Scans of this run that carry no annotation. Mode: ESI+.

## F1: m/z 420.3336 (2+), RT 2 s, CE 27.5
++++ over 60%: [135.1172; 195.1232]
+++ 25 to 60%: [89.0604; 95.0861; 133.0863; 191.1798]
++ 5 to 25%: [83.0863; 90.9774; 96.9626; 107.0860; 109.1019; 121.1018; 149.1328; 151.0968; 153.1276; 164.9210; 177.1126; 294.8802]

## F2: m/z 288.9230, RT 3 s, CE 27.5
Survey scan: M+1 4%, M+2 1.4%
++++ over 60%: [90.9773]
++ 5 to 25%: [220.9351]
+ up to 5%: [96.9638]

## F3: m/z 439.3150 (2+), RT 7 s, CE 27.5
++++ over 60%: [89.0604; 133.0863; 135.1172]
+++ 25 to 60%: [65.5964; 81.0707; 371.1631]
++ 5 to 25%: [65.5944; 83.0862; 95.0862; 96.9637; 107.0862; 109.1017; 121.1016; 149.1178; 177.1124; 191.1796; 195.1236; 239.1493]

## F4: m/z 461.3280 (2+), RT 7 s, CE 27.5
++++ over 60%: [89.0604; 133.0863; 135.1172]
+++ 25 to 60%: [66.2869]
++ 5 to 25%: [80.9485; 83.0862; 96.9638; 107.0708; 107.0861; 109.1017; 119.0860; 121.1017; 149.1177; 149.1328; 177.1125; 191.1798; 195.1232; 239.1498]

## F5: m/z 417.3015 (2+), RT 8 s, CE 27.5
++++ over 60%: [89.0604; 133.0863; 135.1172]
+++ 25 to 60%: [65.9539]
++ 5 to 25%: [65.9519; 83.0862; 96.9630; 96.9663; 107.0861; 109.1018; 121.1016; 149.1178; 177.1125; 191.1800; 220.9350; 239.1497; 283.1758; 357.1475]

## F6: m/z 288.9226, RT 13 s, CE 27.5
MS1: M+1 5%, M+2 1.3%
++++ over 60%: [90.9774]
++ 5 to 25%: [220.9350]
+ up to 5%: [96.9639]

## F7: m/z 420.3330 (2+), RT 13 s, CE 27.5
++++ over 60%: [135.1172; 195.1233]
+++ 25 to 60%: [89.0604; 95.0863; 191.1799]
++ 5 to 25%: [83.0863; 90.9774; 96.9646; 107.0861; 109.1017; 121.1017; 133.0864; 149.1328; 151.0969; 153.1277; 164.9209; 209.1905; 294.8790]

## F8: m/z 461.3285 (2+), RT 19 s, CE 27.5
++++ over 60%: [89.0604; 133.0862; 135.1172]
+++ 25 to 60%: [177.1125]
++ 5 to 25%: [66.1175; 66.1195; 80.9485; 83.0860; 87.0447; 96.9626; 96.9657; 107.0861; 121.1017; 149.1177; 149.1328; 191.1799; 239.1487; 283.1761]

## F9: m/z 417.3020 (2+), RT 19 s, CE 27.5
++++ over 60%: [89.0604; 133.0863; 135.1173]
+++ 25 to 60%: [66.2905; 121.1017]
++ 5 to 25%: [66.2882; 66.2972; 80.9486; 82.9457; 83.0863; 96.9647; 107.0862; 177.1128; 191.1801; 239.1494; 283.1763; 327.2009; 357.1477]

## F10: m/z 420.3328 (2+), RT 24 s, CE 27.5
++++ over 60%: [135.1172; 195.1232]
+++ 25 to 60%: [89.0604; 133.0863; 191.1799]
++ 5 to 25%: [66.2293; 83.0863; 90.9773; 95.0861; 107.0860; 109.1017; 121.1017; 149.1329; 151.0968; 153.1276; 164.9210; 209.1904; 294.8788]

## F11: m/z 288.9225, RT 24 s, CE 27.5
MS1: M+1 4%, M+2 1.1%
++++ over 60%: [90.9773]
++ 5 to 25%: [220.9349]
+ up to 5%: [96.9657]

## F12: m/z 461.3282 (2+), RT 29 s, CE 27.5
++++ over 60%: [89.0604; 133.0862; 135.1172]
+++ 25 to 60%: [66.1191; 177.1124]
++ 5 to 25%: [80.9486; 83.0863; 93.0705; 95.0861; 96.9624; 96.9654; 107.0860; 109.1017; 121.1017; 149.1175; 191.1796; 239.1494; 327.2010]

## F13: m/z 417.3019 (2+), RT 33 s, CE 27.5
++++ over 60%: [89.0605; 133.0863; 135.1171]
+++ 25 to 60%: [66.0456; 96.9642]
++ 5 to 25%: [66.0437; 82.9456; 107.0708; 107.0861; 121.1016; 164.9211; 177.1125; 191.1798; 220.9354; 239.1491; 283.1761; 327.2021; 357.1466]

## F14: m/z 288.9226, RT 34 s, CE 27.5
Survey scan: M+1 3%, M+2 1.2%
++++ over 60%: [90.9773]
++ 5 to 25%: [220.9350]
+ up to 5%: [96.9645]

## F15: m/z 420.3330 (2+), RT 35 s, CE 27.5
++++ over 60%: [135.1172; 195.1232]
+++ 25 to 60%: [89.0604; 133.0863; 191.1798]
++ 5 to 25%: [83.0863; 90.9772; 95.0862; 96.9630; 107.0861; 109.1018; 121.1016; 149.1329; 151.0969; 153.1279; 164.9208; 209.1902; 294.8788]

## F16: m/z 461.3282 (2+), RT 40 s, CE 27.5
++++ over 60%: [89.0604; 133.0863; 135.1171]
+++ 25 to 60%: [66.2933]
++ 5 to 25%: [66.2911; 66.2947; 80.9486; 83.0863; 93.0706; 96.9625; 96.9657; 107.0708; 107.0860; 121.1017; 149.1176; 149.1330; 177.1123; 191.1800]

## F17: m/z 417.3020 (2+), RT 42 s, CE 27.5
++++ over 60%: [89.0604; 133.0863; 135.1171]
+++ 25 to 60%: [66.1683]
++ 5 to 25%: [66.1702; 80.9487; 82.9457; 83.0863; 96.9650; 107.0862; 121.1016; 149.1176; 164.9210; 177.1126; 191.1801; 220.9353; 239.1497; 283.1761]

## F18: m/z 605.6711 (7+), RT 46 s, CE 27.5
++++ over 60%: [309.1921; 2318.2385; 3345.0908; 3485.3965; 4166.7524]
+++ 25 to 60%: [343.1298; 473.7990; 501.5749; 664.8632; 791.2811]

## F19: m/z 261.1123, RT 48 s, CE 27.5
++++ over 60%: [261.1125]
++ 5 to 25%: [217.1051; 243.1014]
+ up to 5%: [129.0526]

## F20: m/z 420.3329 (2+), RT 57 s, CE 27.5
++++ over 60%: [135.1172; 195.1232]
+++ 25 to 60%: [89.0603; 95.0861; 133.0863; 191.1798]
++ 5 to 25%: [66.2335; 83.0862; 90.9773; 107.0861; 109.1018; 121.1016; 149.1329; 151.0967; 153.1278; 164.9212; 209.1903; 294.8798]

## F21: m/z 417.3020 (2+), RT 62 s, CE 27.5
++++ over 60%: [89.0604; 133.0864; 135.1172]
+++ 25 to 60%: [65.7005; 357.1475]
++ 5 to 25%: [69.0707; 83.0862; 96.9645; 107.0862; 119.0861; 121.1018; 136.1205; 149.1176; 149.1329; 177.1128; 191.1800; 283.1759; 327.2018]

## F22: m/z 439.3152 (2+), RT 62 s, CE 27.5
++++ over 60%: [89.0604; 133.0863; 135.1172; 371.1636]
+++ 25 to 60%: [177.1126]
++ 5 to 25%: [65.8889; 71.0863; 81.0707; 83.0863; 107.0709; 107.0860; 109.1018; 121.1017; 149.1178; 191.1799; 195.1233; 239.1492; 310.1338]

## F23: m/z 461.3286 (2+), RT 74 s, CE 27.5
++++ over 60%: [89.0604; 133.0863; 135.1173]
+++ 25 to 60%: [80.9487; 96.9644; 177.1128]
++ 5 to 25%: [82.9456; 83.0862; 107.0861; 119.0861; 121.1016; 149.1175; 149.1328; 191.1797; 195.1229; 239.1491; 283.1754; 426.3304]

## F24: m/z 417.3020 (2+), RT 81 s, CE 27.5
++++ over 60%: [89.0604; 133.0863; 135.1172]
+++ 25 to 60%: [66.2963; 80.9485]
++ 5 to 25%: [66.2942; 66.3042; 82.9456; 96.9224; 96.9648; 107.0860; 121.1016; 164.9210; 177.1129; 191.1797; 220.9347; 283.1758; 327.2017]

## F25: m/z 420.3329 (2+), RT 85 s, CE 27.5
++++ over 60%: [135.1172; 195.1232]
+++ 25 to 60%: [191.1798]
++ 5 to 25%: [66.1087; 80.9485; 83.0862; 89.0605; 95.0862; 96.9648; 109.1018; 121.1017; 133.0863; 149.1329; 151.0969; 153.1278; 164.9209; 249.8987; 294.8792]

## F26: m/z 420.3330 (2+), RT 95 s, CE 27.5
++++ over 60%: [135.1172; 195.1232]
+++ 25 to 60%: [89.0604; 95.0861; 191.1799]
++ 5 to 25%: [80.9485; 83.0862; 96.9652; 107.0862; 109.1018; 121.1015; 133.0864; 149.1329; 151.0968; 153.1276; 164.9209; 294.8788; 360.8926]

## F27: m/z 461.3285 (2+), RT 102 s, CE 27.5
++++ over 60%: [89.0604; 133.0863; 135.1172]
+++ 25 to 60%: [66.2962]
++ 5 to 25%: [66.2984; 66.3047; 80.9486; 83.0863; 87.0449; 95.0862; 96.9650; 107.0709; 107.0861; 149.1177; 149.1330; 177.1124; 191.1800; 327.2021]

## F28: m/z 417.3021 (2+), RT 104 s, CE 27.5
++++ over 60%: [89.0604; 133.0863; 135.1173]
+++ 25 to 60%: [66.2915; 82.9456; 177.1126]
++ 5 to 25%: [80.9486; 83.0863; 90.9773; 96.9643; 107.0862; 121.1017; 149.1176; 164.9212; 191.1800; 239.1494; 283.1764; 357.1472]

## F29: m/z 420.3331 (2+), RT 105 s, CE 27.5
++++ over 60%: [135.1172; 195.1232]
+++ 25 to 60%: [89.0604; 133.0864; 191.1799]
++ 5 to 25%: [83.0863; 95.0862; 96.9636; 107.0709; 107.0861; 109.1017; 121.1016; 149.1329; 151.0968; 153.1277; 164.9207; 209.1906; 294.8794]

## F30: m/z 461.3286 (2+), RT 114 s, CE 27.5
++++ over 60%: [89.0604; 133.0863; 135.1172]
+++ 25 to 60%: [66.2505]
++ 5 to 25%: [80.9486; 83.0863; 87.0447; 96.9628; 96.9659; 107.0708; 107.0861; 119.0862; 121.1016; 136.1207; 149.1176; 177.1127; 191.1800; 283.1757]

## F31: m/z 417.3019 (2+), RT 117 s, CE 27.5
++++ over 60%: [89.0604; 133.0862; 135.1171]
+++ 25 to 60%: [66.2996; 121.1016; 177.1126; 357.1469]
++ 5 to 25%: [66.2976; 80.9486; 82.9455; 83.0861; 90.9773; 96.9631; 107.0861; 191.1799; 220.9347; 239.1492; 283.1758]

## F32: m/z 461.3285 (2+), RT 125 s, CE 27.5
++++ over 60%: [89.0603; 133.0862; 135.1172]
+++ 25 to 60%: [66.2997; 177.1123]
++ 5 to 25%: [80.9486; 83.0862; 96.9634; 107.0861; 119.0860; 121.1016; 136.1206; 149.1176; 149.1328; 191.1797; 239.1492; 283.1755; 327.2014]

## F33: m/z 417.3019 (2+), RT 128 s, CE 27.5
++++ over 60%: [89.0603; 133.0863; 135.1172]
+++ 25 to 60%: [66.3007; 191.1800]
++ 5 to 25%: [66.2986; 80.9485; 90.9773; 96.9634; 107.0708; 107.0861; 121.1016; 149.1176; 164.9208; 177.1125; 283.1759; 327.2020; 357.1483]

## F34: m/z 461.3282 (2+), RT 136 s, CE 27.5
++++ over 60%: [89.0604; 133.0863; 135.1172]
+++ 25 to 60%: [177.1124]
++ 5 to 25%: [66.1747; 66.1767; 83.0863; 96.9634; 107.0710; 107.0859; 121.1019; 134.0895; 149.1176; 191.1797; 195.1233; 239.1502; 283.1757; 314.2783]

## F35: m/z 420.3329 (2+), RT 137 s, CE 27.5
++++ over 60%: [135.1172; 195.1232]
+++ 25 to 60%: [191.1799]
++ 5 to 25%: [80.9487; 83.0862; 89.0604; 95.0862; 96.9643; 107.0861; 109.1018; 121.1017; 133.0863; 149.1329; 151.0970; 153.1277; 164.9206; 209.1902; 294.8793]

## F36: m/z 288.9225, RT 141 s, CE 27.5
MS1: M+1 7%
++++ over 60%: [90.9773]
++ 5 to 25%: [220.9349]
+ up to 5%: [57.0707; 96.9645]

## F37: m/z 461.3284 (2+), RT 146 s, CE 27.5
++++ over 60%: [89.0604; 133.0863; 135.1172]
+++ 25 to 60%: [65.6768]
++ 5 to 25%: [65.6787; 83.0862; 87.0448; 96.9654; 107.0707; 107.0861; 119.0860; 121.1017; 149.1177; 149.1329; 177.1125; 191.1799; 239.1495; 283.1755]

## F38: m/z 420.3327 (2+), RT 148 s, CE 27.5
++++ over 60%: [135.1172; 195.1231]
+++ 25 to 60%: [89.0604; 133.0863; 191.1798]
++ 5 to 25%: [83.0863; 95.0862; 96.9638; 107.0709; 107.0861; 109.1016; 121.1017; 149.1329; 151.0970; 153.1279; 164.9209; 171.1381; 209.1904]

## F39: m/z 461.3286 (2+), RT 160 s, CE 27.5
++++ over 60%: [89.0604; 133.0863; 135.1171]
+++ 25 to 60%: [66.3010; 177.1124]
++ 5 to 25%: [66.3081; 66.3095; 80.9486; 83.0862; 87.0448; 96.9639; 107.0861; 121.1017; 149.1176; 164.9207; 191.1799; 283.1761; 327.2018]

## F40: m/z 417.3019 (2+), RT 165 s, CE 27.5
++++ over 60%: [89.0603; 133.0862; 135.1171]
+++ 25 to 60%: [66.1149; 177.1124; 191.1799; 357.1470]
++ 5 to 25%: [66.1129; 80.9485; 82.9455; 83.0861; 96.9635; 107.0860; 121.1015; 149.1177; 195.1232; 239.1495; 283.1759]

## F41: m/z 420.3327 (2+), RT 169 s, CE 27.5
++++ over 60%: [135.1172; 195.1232]
+++ 25 to 60%: [89.0604; 121.1016; 133.0863; 191.1798]
++ 5 to 25%: [83.0862; 90.9774; 95.0862; 96.9652; 107.0861; 109.1018; 149.1327; 151.0967; 153.1278; 164.9208; 209.1901; 294.8787]

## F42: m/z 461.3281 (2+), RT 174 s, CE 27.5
++++ over 60%: [89.0604; 133.0862; 135.1172]
++ 5 to 25%: [66.2986; 66.3010; 66.3073; 80.9485; 83.0862; 96.9629; 107.0861; 119.0859; 121.1017; 149.1176; 149.1328; 164.9207; 177.1126; 191.1800; 327.2025]

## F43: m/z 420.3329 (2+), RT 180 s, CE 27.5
++++ over 60%: [135.1172; 195.1232]
+++ 25 to 60%: [89.0604; 95.0862; 133.0863; 191.1798]
++ 5 to 25%: [83.0862; 96.9635; 107.0861; 109.1018; 121.1016; 149.1328; 151.0969; 153.1279; 164.9208; 171.1382; 209.1903; 294.8793]

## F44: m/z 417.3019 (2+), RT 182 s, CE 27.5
++++ over 60%: [89.0604; 133.0863; 135.1172]
+++ 25 to 60%: [66.3000; 121.1016; 357.1479]
++ 5 to 25%: [82.9457; 83.0864; 90.9773; 93.0707; 96.9654; 149.1177; 164.9208; 177.1125; 191.1801; 220.9350; 239.1494; 283.1761]

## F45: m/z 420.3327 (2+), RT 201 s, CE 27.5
++++ over 60%: [135.1172; 195.1232]
+++ 25 to 60%: [89.0604; 171.1383; 191.1798]
++ 5 to 25%: [83.0863; 90.9773; 95.0861; 96.9646; 109.1017; 121.1017; 133.0862; 149.1328; 151.0970; 153.1278; 164.9208; 249.8983; 294.8790]

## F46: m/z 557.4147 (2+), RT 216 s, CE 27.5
++++ over 60%: [89.0604; 133.0863]
+++ 25 to 60%: [177.1124]
++ 5 to 25%: [80.9484; 83.0862; 85.1018; 87.0448; 96.9634; 107.0707; 117.0913; 134.0896; 149.1176; 155.0996; 164.9207; 221.1386; 226.9515; 278.8939; 499.0779]

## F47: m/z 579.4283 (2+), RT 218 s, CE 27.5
++++ over 60%: [89.0604; 133.0863]
+++ 25 to 60%: [96.9641; 177.1123]
++ 5 to 25%: [81.0705; 83.0863; 85.1018; 87.0448; 95.0861; 97.1017; 102.0682; 109.1017; 111.1174; 117.0915; 135.1173; 149.1176; 357.1481; 368.8241]

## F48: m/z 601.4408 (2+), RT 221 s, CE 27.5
++++ over 60%: [89.0604; 133.0863]
+++ 25 to 60%: [177.1127]
++ 5 to 25%: [83.0863; 85.1019; 87.0448; 95.0862; 96.9650; 97.1018; 109.1017; 117.0915; 131.0709; 149.1176; 164.9211; 199.1254; 313.2740; 314.2776; 566.4874]

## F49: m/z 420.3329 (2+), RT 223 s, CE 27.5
++++ over 60%: [135.1171; 195.1232]
+++ 25 to 60%: [89.0604; 95.0861; 133.0863; 171.1383; 191.1798]
++ 5 to 25%: [80.9485; 83.0863; 90.9773; 96.9655; 107.0861; 109.1016; 121.1017; 151.0969; 153.1277; 164.9209; 294.8796]

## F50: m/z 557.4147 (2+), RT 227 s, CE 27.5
++++ over 60%: [89.0604; 133.0864]
+++ 25 to 60%: [177.1126]
++ 5 to 25%: [80.9486; 83.0862; 85.1019; 87.0449; 96.9647; 102.0681; 107.0708; 117.0917; 149.1177; 164.9207; 216.9232; 221.1391; 278.8940; 371.1631; 499.0782]

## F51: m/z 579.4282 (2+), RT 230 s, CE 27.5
++++ over 60%: [89.0603; 133.0863]
+++ 25 to 60%: [177.1125]
++ 5 to 25%: [81.0705; 83.0863; 85.1018; 87.0447; 95.0862; 96.9647; 97.1017; 109.1015; 117.0914; 124.0811; 149.1175; 199.1255; 221.1385; 290.8661; 385.1794]

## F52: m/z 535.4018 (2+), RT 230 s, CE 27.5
++++ over 60%: [89.0604; 133.0863]
+++ 25 to 60%: [177.1126]
++ 5 to 25%: [80.0551; 80.9485; 85.1019; 87.0447; 96.9633; 102.0681; 107.0708; 117.0914; 124.0809; 149.1177; 221.1393]
+ up to 5%: [83.0860; 155.0994; 357.1472; 744.5327]

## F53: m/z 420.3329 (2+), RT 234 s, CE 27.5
++++ over 60%: [135.1172; 195.1232]
+++ 25 to 60%: [89.0604; 133.0863; 191.1798]
++ 5 to 25%: [65.8080; 65.8099; 80.9486; 83.0862; 95.0862; 107.0861; 109.1018; 121.1017; 151.0968; 153.1277; 164.9208; 171.1384; 249.8987]

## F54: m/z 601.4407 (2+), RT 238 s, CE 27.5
++++ over 60%: [89.0604; 133.0863]
+++ 25 to 60%: [177.1124]
++ 5 to 25%: [83.0862; 85.1020; 87.0448; 95.0861; 96.9648; 97.1018; 117.0916; 131.0705; 149.1177; 221.1390; 313.2747; 314.2771; 548.4739; 566.4885; 758.1049]

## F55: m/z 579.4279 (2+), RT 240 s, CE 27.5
++++ over 60%: [89.0604; 133.0862]
+++ 25 to 60%: [177.1126]
++ 5 to 25%: [80.0552; 83.0862; 85.1019; 87.0448; 95.0861; 96.9622; 96.9656; 97.1018; 102.0681; 109.1018; 117.0915; 149.1177; 221.1389; 358.1518; 385.1784]

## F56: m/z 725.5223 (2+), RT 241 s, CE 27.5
++++ over 60%: [133.0863]
+++ 25 to 60%: [177.1126]
++ 5 to 25%: [117.0916; 124.0810; 131.0707; 146.0941; 155.0995; 175.0972; 199.1257; 221.1389; 283.1757; 306.8524; 385.1790; 425.3276; 426.3318; 452.3466; 550.4949; 578.5226]

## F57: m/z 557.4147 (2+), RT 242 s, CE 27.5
++++ over 60%: [89.0604; 133.0863]
+++ 25 to 60%: [177.1126]
++ 5 to 25%: [85.1020; 87.0448; 96.9653; 97.1020; 102.0681; 107.0707; 124.0811; 131.0708; 149.1178; 155.0994; 164.9211; 199.1257; 226.9523; 358.0681; 499.0802]

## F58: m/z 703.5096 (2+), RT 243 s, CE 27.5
++++ over 60%: [133.0863]
+++ 25 to 60%: [177.1125]
++ 5 to 25%: [97.1020; 117.0915; 124.0813; 131.0710; 149.1178; 221.1389; 288.9227]
+ up to 5%: [102.0679; 111.1175; 134.0894; 155.0994; 175.0968; 199.1262; 283.1755; 306.8526; 531.3671]

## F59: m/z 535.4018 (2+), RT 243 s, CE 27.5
++++ over 60%: [89.0604; 133.0863]
+++ 25 to 60%: [177.1124]
++ 5 to 25%: [80.0551; 83.0862; 85.1017; 87.0447; 96.9625; 96.9658; 97.1018; 102.0681; 107.0709; 117.0915; 135.1173; 149.1175; 155.0993; 199.1260; 283.1755]

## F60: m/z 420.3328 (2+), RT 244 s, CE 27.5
++++ over 60%: [135.1172; 195.1232]
+++ 25 to 60%: [89.0604; 191.1797]
++ 5 to 25%: [60.0817; 65.8098; 80.9486; 83.0863; 95.0862; 107.0861; 109.1017; 121.1016; 133.0863; 149.1329; 151.0968; 153.1276; 171.1384; 294.8791]

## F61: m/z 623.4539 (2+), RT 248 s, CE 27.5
++++ over 60%: [89.0604; 133.0863]
+++ 25 to 60%: [177.1126]
++ 5 to 25%: [87.0448; 96.9627; 96.9655; 111.1174; 117.0914; 124.0810; 149.1175; 155.0995; 221.1391; 327.2015; 357.1477; 368.8237; 371.1621; 554.1616; 1219.3412]

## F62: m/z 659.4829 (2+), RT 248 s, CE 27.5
++++ over 60%: [133.0863]
+++ 25 to 60%: [177.1126]
++ 5 to 25%: [96.9639; 97.1019; 102.0682; 111.1174; 117.0917; 124.0811; 131.0708; 149.1176; 155.0993; 199.1256; 221.1389; 719.3437]
+ up to 5%: [121.1229; 134.0898; 371.1641; 700.3099]

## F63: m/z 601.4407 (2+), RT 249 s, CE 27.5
++++ over 60%: [89.0604; 133.0863]
+++ 25 to 60%: [177.1125]
++ 5 to 25%: [83.0863; 85.1019; 87.0447; 95.0860; 97.1018; 111.1173; 117.0915; 131.0707; 149.1175; 221.1390; 283.1764; 313.2742; 314.2774; 548.4766; 566.4861]

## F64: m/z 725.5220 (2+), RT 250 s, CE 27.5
++++ over 60%: [133.0863]
+++ 25 to 60%: [177.1125]
++ 5 to 25%: [102.0681; 117.0915; 131.0707; 221.1391; 265.1653; 306.8528; 426.3307; 452.3461; 550.4911]
+ up to 5%: [111.1173; 124.0811; 155.0993; 385.1787; 425.3260; 454.3610; 578.5228]

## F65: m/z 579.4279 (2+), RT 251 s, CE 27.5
++++ over 60%: [89.0604; 133.0863]
+++ 25 to 60%: [177.1124]
++ 5 to 25%: [80.0553; 81.0707; 83.0863; 85.1020; 87.0448; 95.0861; 96.9641; 97.1018; 117.0915; 124.0809; 149.1176; 221.1388; 290.8672; 300.8960; 385.1788]

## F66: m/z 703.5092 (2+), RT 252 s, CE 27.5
++++ over 60%: [133.0863]
+++ 25 to 60%: [177.1125]
++ 5 to 25%: [97.1018; 111.1174; 117.0915; 124.0811; 131.0707; 149.1176; 155.0994; 175.0969; 221.1390]
+ up to 5%: [102.0682; 113.0604; 134.0895; 164.1048; 199.1259; 283.1760; 288.9233]

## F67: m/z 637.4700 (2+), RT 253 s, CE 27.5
++++ over 60%: [581.2438]
+++ 25 to 60%: [89.0604; 133.0863; 525.1813]
++ 5 to 25%: [177.1125; 337.0240; 393.0869; 469.1190]
+ up to 5%: [96.9653; 97.1018; 117.0916; 131.0707; 149.1174; 221.1385; 371.1628; 453.1453; 602.5223; 641.3004]

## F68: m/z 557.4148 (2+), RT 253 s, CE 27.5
++++ over 60%: [89.0604; 133.0863]
+++ 25 to 60%: [177.1126]
++ 5 to 25%: [85.1018; 87.0448; 96.9632; 107.0708; 117.0915; 149.1173; 164.9207; 199.1255; 221.1387; 499.0791]
+ up to 5%: [80.9486; 102.0682; 124.0808; 134.0899; 283.1754]

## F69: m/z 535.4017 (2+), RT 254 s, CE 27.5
++++ over 60%: [89.0604; 133.0863]
+++ 25 to 60%: [177.1124]
++ 5 to 25%: [80.0552; 85.1019; 87.0447; 96.9638; 117.0914; 124.0812; 131.0709; 149.1176; 155.0999; 221.1383]
+ up to 5%: [91.0760; 95.0860; 97.1017; 102.0681; 135.1171]

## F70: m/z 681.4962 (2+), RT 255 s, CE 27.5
++++ over 60%: [133.0863]
+++ 25 to 60%: [177.1125]
++ 5 to 25%: [96.9643; 97.1019; 102.0681; 111.1174; 117.0915; 121.1228; 131.0707; 149.1176; 175.0971; 199.1256; 221.1389; 283.1756]
+ up to 5%: [124.0812; 146.0941; 155.0994; 496.2699]

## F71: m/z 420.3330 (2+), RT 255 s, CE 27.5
++++ over 60%: [135.1172; 195.1232]
+++ 25 to 60%: [65.8090; 89.0604; 133.0863; 191.1799]
++ 5 to 25%: [80.9486; 83.0862; 95.0862; 107.0860; 109.1017; 121.1016; 151.0968; 153.1277; 164.9208; 171.1382; 209.1904; 249.8986]

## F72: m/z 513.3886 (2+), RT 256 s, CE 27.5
++++ over 60%: [89.0604; 133.0863; 164.9209]
+++ 25 to 60%: [177.1125]
++ 5 to 25%: [71.0863; 73.0655; 85.1019; 87.0448; 96.9627; 96.9662; 102.0682; 134.0897; 149.1176; 175.0967; 343.1324; 385.1784]
+ up to 5%: [97.1019; 121.1231]

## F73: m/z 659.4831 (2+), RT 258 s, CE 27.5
++++ over 60%: [133.0863]
+++ 25 to 60%: [177.1126]
++ 5 to 25%: [97.1019; 117.0915; 124.0811; 131.0708; 149.1177; 199.1259; 221.1387]
+ up to 5%: [96.9638; 102.0681; 107.0707; 111.1173; 134.0897; 146.0942; 175.0967; 283.1757; 719.3486]

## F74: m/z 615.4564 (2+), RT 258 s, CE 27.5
++++ over 60%: [89.0604; 133.0863]
+++ 25 to 60%: [177.1126]
++ 5 to 25%: [85.1018; 87.0448; 96.9637; 97.1019; 117.0914; 124.0811; 131.0706; 134.0897; 149.1177; 175.0972; 199.1261; 221.1388; 283.1755]
+ up to 5%: [155.0992; 343.1328]

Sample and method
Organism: Homo sapiens
Instrument: Thermo Q Exactive Orbitrap
Study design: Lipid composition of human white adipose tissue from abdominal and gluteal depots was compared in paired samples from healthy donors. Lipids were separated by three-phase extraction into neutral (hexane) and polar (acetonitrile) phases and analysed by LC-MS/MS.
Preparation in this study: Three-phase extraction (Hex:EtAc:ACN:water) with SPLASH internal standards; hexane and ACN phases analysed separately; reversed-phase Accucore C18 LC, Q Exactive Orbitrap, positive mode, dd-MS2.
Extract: hexane phase (neutral lipids)
Clinical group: healthy
Material: adipose tissue
Sample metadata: extraction phase: HEX
Dataset: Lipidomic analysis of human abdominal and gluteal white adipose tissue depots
